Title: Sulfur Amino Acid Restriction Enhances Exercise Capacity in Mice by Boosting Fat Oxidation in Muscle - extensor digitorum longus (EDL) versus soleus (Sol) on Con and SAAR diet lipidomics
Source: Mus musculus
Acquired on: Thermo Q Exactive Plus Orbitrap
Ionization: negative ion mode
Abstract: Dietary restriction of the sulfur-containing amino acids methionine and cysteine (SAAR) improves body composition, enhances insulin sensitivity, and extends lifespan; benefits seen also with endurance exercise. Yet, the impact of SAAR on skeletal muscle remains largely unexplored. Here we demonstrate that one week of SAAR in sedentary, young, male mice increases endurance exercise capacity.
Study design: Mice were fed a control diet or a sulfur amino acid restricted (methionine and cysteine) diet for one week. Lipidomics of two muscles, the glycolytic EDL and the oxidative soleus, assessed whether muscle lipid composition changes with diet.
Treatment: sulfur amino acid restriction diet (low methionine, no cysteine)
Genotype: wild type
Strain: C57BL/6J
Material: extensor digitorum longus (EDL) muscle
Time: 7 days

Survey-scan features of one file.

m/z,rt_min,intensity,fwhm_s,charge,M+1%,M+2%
745.638,15.00,2.4e6,44,1,19,-
872.542,15.03,3.2e6,21,1,57,-
724.666,15.03,1.7e6,46,1,23,-
642.568,15.03,1.7e6,10,1,40,10
543.442,15.03,1.6e6,11,1,38,-
710.315,15.03,1.1e6,10,1,32,-
816.554,15.05,5.5e6,11,1,50,15
870.623,15.05,5.3e6,11,1,55,15
663.630,15.05,1.3e6,10,1,44,12
783.560,15.05,1.2e6,10,1,64,22
595.542,15.07,2.0e7,10,1,40,9
820.608,15.07,5.4e6,11,1,51,14
598.517,15.07,3.0e6,10,1,36,8
610.542,15.09,5.5e6,10,1,43,10
906.623,15.09,1.6e6,11,1,56,18
613.517,15.09,1.4e6,8,1,43,10
700.530,15.12,1.5e7,10,1,44,12
793.553,15.12,1.1e7,24,-,-,-
832.324,15.12,1.1e7,13,1,37,6
563.342,15.16,4.7e7,10,1,47,15
599.318,15.19,1.2e6,8,1,51,49
846.624,15.21,3.1e7,11,1,52,15
451.452,15.21,3.1e6,14,1,36,6
633.620,15.21,2.9e6,11,1,51,12
928.626,15.21,1.8e6,10,1,55,18
822.579,15.21,1.4e6,8,1,51,36
561.453,15.21,1.3e6,8,1,30,-
716.617,15.21,1.2e6,10,-,-,-
769.559,15.23,2.0e6,10,1,27,-
726.545,15.26,1.4e7,13,1,45,11
869.675,15.26,4.2e6,11,1,55,16
718.540,15.26,1.1e6,10,1,37,-
367.358,15.28,1.4e7,10,1,24,3
804.555,15.28,1.1e7,11,1,51,14
697.506,15.28,1.3e6,8,1,49,12
859.588,15.30,3.6e6,39,1,63,-
843.593,15.30,1.3e6,42,-,-,-
774.545,15.33,1.0e8,11,1,50,-
856.548,15.33,3.7e6,13,1,52,-
896.636,15.33,1.2e6,24,1,61,-
621.474,15.35,1.4e6,17,1,41,-
545.458,15.37,1.8e7,8,1,37,8
839.619,15.37,1.2e6,32,-,-,-
750.545,15.40,1.0e7,11,1,50,13
746.347,15.40,1.9e6,8,1,36,-
465.468,15.42,2.2e6,15,1,32,-
744.556,15.44,7.0e6,11,1,44,11
872.639,15.44,2.5e6,14,1,60,18
800.560,15.44,1.2e6,11,1,53,-
605.479,15.47,1.9e6,10,1,47,10
624.558,15.49,2.1e8,11,1,43,10
627.532,15.49,4.8e7,14,1,40,9
600.514,15.49,4.0e7,15,1,40,31
564.537,15.49,1.8e7,11,1,39,8
724.520,15.49,5.6e6,11,1,54,8
610.543,15.49,3.5e6,11,1,47,10
678.530,15.49,2.8e6,11,1,45,10
625.067,15.49,1.5e6,13,1,38,-
820.776,15.51,1.2e6,11,1,63,18
624.060,15.51,1.2e6,13,-,-,-
776.557,15.53,1.8e7,25,1,50,-
794.570,15.53,4.1e6,15,1,48,14
858.563,15.53,1.5e6,14,-,-,-
723.521,15.53,1.4e6,10,-,-,-
699.605,15.58,3.2e6,10,1,48,22
675.522,15.58,1.3e6,8,1,45,14
778.570,15.65,3.0e6,15,1,44,11
702.580,15.65,1.1e6,14,1,47,-
735.583,15.67,2.7e7,17,1,49,38
719.588,15.67,8.3e6,14,1,46,35
818.571,15.67,6.8e6,8,1,55,18
715.615,15.67,5.1e6,18,1,49,-
770.572,15.67,2.6e6,10,1,46,12
265.148,15.67,2.1e6,11,1,14,-
297.153,15.67,2.1e6,8,1,17,12
702.546,15.70,5.4e6,8,1,42,-
421.227,15.70,4.4e6,13,1,24,4
821.632,15.70,3.8e6,7,1,49,44
311.169,15.70,3.8e6,8,1,20,8
325.185,15.70,3.6e6,8,1,19,8
788.561,15.70,3.5e6,8,1,49,12
339.200,15.70,2.6e6,8,1,19,7
601.462,15.70,2.5e6,7,1,38,33
726.638,15.70,1.6e6,18,-,-,-
293.176,15.70,1.6e6,17,1,19,-
625.506,15.70,1.4e6,11,1,52,-
845.677,15.72,1.7e7,10,1,53,13
381.374,15.72,4.5e6,10,1,26,4
844.588,15.72,3.5e6,8,1,54,17
718.575,15.72,1.5e6,17,-,-,-
927.679,15.72,1.2e6,11,1,58,17
762.601,15.74,3.1e7,19,1,50,13
746.607,15.74,1.0e7,15,1,49,13
848.651,15.74,3.1e6,11,1,64,23
614.530,15.74,2.1e6,14,1,46,35
629.549,15.74,1.3e6,7,1,39,-
742.633,15.77,5.3e6,21,-,-,-
834.624,15.77,5.1e6,8,1,53,41
847.647,15.77,3.0e6,11,-,-,-
641.549,15.77,2.5e6,14,1,43,9
705.678,15.77,2.3e6,8,1,49,15
874.662,15.77,2.0e6,20,1,52,16
626.574,15.77,1.8e6,14,1,40,9
871.692,15.79,2.5e7,13,1,55,17
858.669,15.79,5.9e6,11,1,52,14
861.643,15.79,2.3e6,8,1,52,17
953.695,15.79,2.2e6,11,1,55,19
798.646,15.79,1.8e6,11,1,55,14
751.575,15.81,2.6e6,38,1,49,-
859.589,15.81,1.7e6,232,-,-,-
626.549,15.86,4.4e6,10,1,38,8
738.347,15.86,2.4e6,11,1,34,9
599.530,15.86,1.9e6,11,1,35,30
623.574,15.88,2.0e7,10,1,40,9
728.561,15.88,1.7e7,10,1,44,12
699.522,15.88,1.6e7,10,1,46,-
638.574,15.88,5.5e6,14,1,43,10
884.684,15.88,1.1e6,14,1,52,18
825.604,15.91,2.3e6,10,1,63,21
810.564,15.91,1.4e6,10,1,46,13
651.521,15.93,4.5e6,11,1,44,11
778.575,15.95,2.7e6,18,1,51,24
675.522,15.95,1.2e6,10,1,51,-
675.667,15.98,1.8e6,10,1,53,13
725.537,16.00,4.3e6,8,1,53,15
842.674,16.02,1.5e6,10,1,57,13
802.577,16.07,7.0e6,10,1,50,18
701.538,16.07,3.8e6,10,1,49,13
493.500,16.07,2.2e6,13,1,38,6
859.692,16.09,5.3e6,11,1,59,21
677.538,16.09,3.7e6,11,1,46,12
868.689,16.09,3.4e6,10,1,54,17
844.645,16.09,1.4e6,11,1,67,44
707.669,16.12,2.3e6,13,1,48,15
772.587,16.12,1.2e6,10,1,42,13
395.390,16.16,7.3e6,10,1,28,4
872.685,16.16,2.0e6,10,1,48,13
848.640,16.16,1.2e6,10,1,44,34
727.637,16.26,1.5e7,14,1,51,13
627.522,16.26,8.7e6,11,1,38,8
652.590,16.26,5.9e6,10,1,46,11
730.612,16.26,2.0e6,13,1,53,14
671.529,16.26,1.7e6,10,1,38,10
703.593,16.26,1.3e6,11,1,48,35
603.477,16.26,1.2e6,10,1,41,36
507.515,16.28,1.3e6,36,1,43,-
653.537,16.40,9.9e6,10,1,44,10
629.493,16.40,1.1e6,10,1,43,32
873.708,16.44,1.3e7,11,1,58,16
849.664,16.44,1.8e6,11,1,53,45
678.605,16.44,1.4e6,14,1,44,11
955.711,16.44,1.2e6,13,1,62,17
886.700,16.49,1.3e7,10,1,55,18
862.655,16.49,6.0e6,11,1,54,41
826.677,16.49,3.2e6,11,1,52,16
683.527,16.49,2.1e6,10,1,45,-
889.673,16.49,2.0e6,8,1,56,19
654.605,16.49,1.9e6,10,1,44,10
968.703,16.49,1.4e6,11,1,59,18
704.621,16.54,6.1e6,10,1,48,12
409.405,16.56,3.6e6,11,1,30,5
769.351,16.56,1.4e6,13,1,37,10
766.377,16.58,7.1e6,11,1,36,9
727.553,16.58,5.2e6,10,1,52,-
679.553,16.58,4.0e6,13,1,43,10
651.606,16.61,1.0e7,10,1,46,11
666.605,16.61,1.2e6,10,1,43,12
703.553,16.65,9.1e6,10,1,47,13
717.714,16.65,1.4e6,10,1,51,15
870.705,16.68,6.6e6,10,1,53,17
846.661,16.68,3.1e6,10,1,57,44
566.552,16.70,1.4e6,10,1,41,8
729.568,16.75,1.1e6,10,1,50,12
692.621,16.77,1.6e6,15,1,47,9
683.196,16.79,4.3e6,10,1,38,63
535.546,16.84,1.6e6,35,1,40,7
755.668,16.89,2.4e6,11,1,55,15
656.577,16.91,1.6e6,8,1,52,35
680.621,16.93,2.1e7,10,1,48,11
423.421,16.93,3.8e6,11,1,30,5
620.599,16.93,1.4e6,10,1,40,12
683.596,16.96,3.1e6,10,1,46,19
706.637,16.98,3.9e7,10,1,49,13
682.592,16.98,3.4e6,10,-,-,-
655.553,16.98,3.0e6,11,1,39,8
709.611,16.98,2.9e6,10,1,44,11
646.614,16.98,2.3e6,10,1,42,11
681.569,17.07,1.5e6,11,1,32,-
694.637,17.24,1.5e7,10,1,48,12
794.409,17.24,1.0e7,11,1,39,10
745.455,17.24,2.3e6,10,1,60,26
797.382,17.24,1.5e6,10,1,40,12
670.592,17.24,1.2e6,8,1,44,38
759.759,17.26,1.1e6,11,1,56,18
437.437,17.28,3.4e6,14,1,32,4
930.717,17.31,1.3e6,13,1,63,19
594.584,17.33,1.3e6,8,1,40,9
623.610,17.42,1.5e6,10,1,46,12
761.633,17.45,5.6e6,166,-,-,-
745.639,17.45,2.7e6,170,1,20,-
